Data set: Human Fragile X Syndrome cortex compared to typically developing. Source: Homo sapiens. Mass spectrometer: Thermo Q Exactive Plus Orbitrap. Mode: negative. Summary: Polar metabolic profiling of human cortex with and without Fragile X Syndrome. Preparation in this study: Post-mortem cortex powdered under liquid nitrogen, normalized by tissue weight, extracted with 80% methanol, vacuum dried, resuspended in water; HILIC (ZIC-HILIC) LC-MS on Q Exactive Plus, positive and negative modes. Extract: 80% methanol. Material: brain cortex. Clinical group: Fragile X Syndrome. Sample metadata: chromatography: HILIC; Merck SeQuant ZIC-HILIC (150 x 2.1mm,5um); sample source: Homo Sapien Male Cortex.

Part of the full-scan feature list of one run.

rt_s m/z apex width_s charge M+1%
395 116.927 6.5e4 52 - -
395 341.015 6.0e4 18 - -
395 249.055 5.4e4 16 - -
395 132.055 5.3e4 14 - -
395 135.944 3.5e4 26 - -
397 173.056 1.6e5 19 - -
397 213.000 1.3e5 23 - -
397 151.038 7.0e4 10 - -
397 153.026 3.5e4 14 - -
398 347.024 8.1e4 14 - -
398 303.060 7.9e4 20 - -
398 188.981 5.7e4 20 - -
398 362.114 4.8e4 13 - -
398 164.115 4.7e4 69 - -
398 116.066 4.4e4 13 - -
398 117.054 4.4e4 88 - -
398 194.905 4.3e4 36 - -
398 417.182 3.7e4 23 - -
398 150.017 3.3e4 12 - -
398 166.065 3.3e4 75 - -
398 199.097 3.2e4 14 - -
398 230.998 3.2e4 16 - -
399 232.082 1.1e5 18 - -
399 477.218 6.0e4 22 - -
400 121.028 2.9e5 38 - -
400 153.998 1.2e5 16 - -
400 279.099 1.2e5 27 1 16
400 78.958 1.0e5 13 - -
400 308.099 6.7e4 16 - -
400 174.977 5.1e4 17 - -
400 228.974 3.9e4 16 - -
400 374.086 3.7e4 16 - -
400 155.107 3.3e4 17 - -
400 158.081 3.2e4 13 - -
400 389.158 3.2e4 23 - -
400 113.034 3.2e4 23 - -
400 449.187 3.1e4 22 - -
401 305.029 2.1e5 16 1 14
401 327.011 1.2e5 13 1 14
403 107.035 5.0e4 7 - -
403 463.203 5.0e4 23 - -
403 139.006 3.8e4 37 - -
403 110.974 3.7e4 45 - -
403 387.081 3.2e4 16 - -
403 123.055 3.0e4 9 - -
403 206.983 3.0e4 17 - -
403 345.023 1.1e5 18 - -
404 434.118 4.5e4 16 - -
404 151.004 3.9e4 6 - -
404 154.999 3.5e4 16 - -
404 261.088 3.1e4 26 1 17
406 225.099 1.1e5 27 - -
406 456.100 1.1e5 14 - -
406 372.971 4.4e4 29 1 12
406 185.056 3.5e4 14 - -
406 122.032 3.4e4 23 - -
407 151.033 1.9e5 19 - -
407 294.993 7.0e4 27 - -
407 130.022 5.0e4 71 - -
407 88.996 3.5e4 6 - -
407 284.090 3.4e4 17 - -
408 304.066 9.0e4 15 1 17
408 220.101 4.9e4 27 - -
408 214.021 4.7e4 25 - -
408 89.050 3.9e4 45 - -
410 227.103 1.2e5 26 - -
410 436.088 6.0e4 14 - -
410 151.006 3.5e4 7 - -
410 96.008 3.0e4 13 - -
411 88.996 4.4e4 20 - -
411 133.014 4.0e4 27 - -
411 150.966 3.9e4 7 - -
411 213.143 3.8e4 78 - -
411 201.124 3.4e4 26 - -
411 124.039 3.0e4 26 - -
413 283.088 2.6e5 20 - -
413 180.059 1.4e5 9 - -
413 150.041 6.0e4 23 - -
413 205.090 6.0e4 14 - -
413 149.060 3.2e4 22 - -
413 189.076 3.0e4 36 - -
414 115.058 1.7e5 17 - -
414 285.073 1.6e5 13 1 15
414 186.076 1.3e5 17 - -
414 354.083 9.3e4 20 - -
414 255.110 7.8e4 35 - -
414 187.108 7.1e4 19 - -
414 565.176 6.2e4 14 1 24
414 196.074 5.9e4 39 - -
414 152.001 4.7e4 17 - -
414 231.135 4.1e4 13 - -
414 156.066 3.0e4 12 - -
414 259.130 3.4e5 26 1 12
414 485.141 1.1e5 13 1 26
414 302.136 3.9e4 29 - -
416 215.032 2.4e5 14 - -
416 170.996 2.1e5 77 - -
416 168.077 8.4e4 16 - -
416 300.040 8.0e4 30 - -
416 218.022 7.9e4 22 - -
